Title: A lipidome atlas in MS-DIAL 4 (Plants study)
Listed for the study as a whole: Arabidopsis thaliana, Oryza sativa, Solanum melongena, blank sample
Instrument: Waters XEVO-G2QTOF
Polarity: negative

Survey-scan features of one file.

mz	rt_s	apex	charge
106.0408	76	2.6e2	-
162.8395	76	3.1e2	-
145.9278	76	2.9e2	-
190.9279	76	2.7e2	-
116.9279	77	3.3e2	-
256.9563	77	5.2e2	-
127.0535	77	2.4e2	-
164.8387	77	3.3e2	-
341.9135	77	2.7e2	-
187.9429	77	2.3e2	-
142.8823	78	3.9e2	-
187.8610	78	3.3e2	-
299.0062	78	3.0e2	-
189.8593	78	2.6e2	-
229.8722	78	3.0e2	-
313.9661	78	2.5e2	-
217.8549	78	2.4e2	-
261.8900	79	4.6e2	-
279.8551	79	3.6e2	-
137.0121	79	3.3e2	-
299.8640	79	2.4e2	-
562.3269	79	3.7e2	-
446.2410	79	3.3e2	-
101.9326	79	3.2e2	-
134.0355	79	2.9e2	-
146.9378	79	3.8e2	-
182.8412	79	2.2e2	-
263.8911	79	4.2e2	-
933.4288	80	6.1e2	1
148.0520	80	4.8e2	-
320.7154	80	4.1e2	-
261.8953	80	3.9e2	-
474.2665	80	3.3e2	-
144.8793	80	2.6e2	-
101.9367	80	3.7e2	-
205.8398	80	3.4e2	-
341.0540	80	3.2e2	-
263.8873	80	2.8e2	-
200.8612	80	2.8e2	-
178.9833	80	2.5e2	-
217.8691	80	2.4e2	-
887.4472	80	2.2e2	-
933.4365	81	4.8e2	-
810.4180	81	4.4e2	-
197.8109	81	4.9e2	-
297.8714	81	4.7e2	-
811.4250	81	3.7e2	-
562.3148	81	3.5e2	-
174.9566	81	2.6e2	-
322.7149	81	4.5e2	-
341.0448	81	2.9e2	-
317.8284	81	2.5e2	-
187.9429	82	2.4e2	-
127.8720	82	2.7e2	-
259.8166	82	4.2e2	-
134.8919	82	2.9e2	-
125.8745	82	2.7e2	-
210.9505	82	4.9e2	-
160.8437	82	3.3e2	-
399.9290	82	3.0e2	-
101.9390	83	4.5e2	-
162.8386	83	2.5e2	-
134.0360	83	2.4e2	-
178.9792	83	3.1e2	-
127.0521	83	3.1e2	-
146.9358	84	3.9e2	-
313.9692	84	2.6e2	-
239.9018	84	2.4e2	-
200.8595	84	2.3e2	-
182.8368	84	2.2e2	-
190.9283	84	3.2e2	-
136.0526	84	3.0e2	-
195.8122	84	3.4e2	-
124.0535	84	2.7e2	-
263.8932	84	2.6e2	-
303.9371	85	6.1e2	-
123.0561	85	3.3e2	-
101.9309	85	3.2e2	-
197.8068	85	2.7e2	-
259.8152	85	2.9e2	-
101.9342	85	6.9e2	-
341.0474	85	3.4e2	-
231.9316	85	2.4e2	-
142.8818	85	4.2e2	-
320.7158	86	4.3e2	-
485.2821	86	3.5e2	-
256.9564	86	3.4e2	-
210.9452	86	3.4e2	-
687.2326	86	4.9e2	-
399.9228	86	3.5e2	-
215.8678	87	3.4e2	-
229.8768	87	2.9e2	-
339.9172	87	2.2e2	-
206.9762	87	2.2e2	-
322.7165	87	4.3e2	-
146.9376	87	3.6e2	-
293.1822	87	3.5e2	-
303.9452	87	2.8e2	-
123.0561	87	2.3e2	-
205.8369	88	2.5e2	-
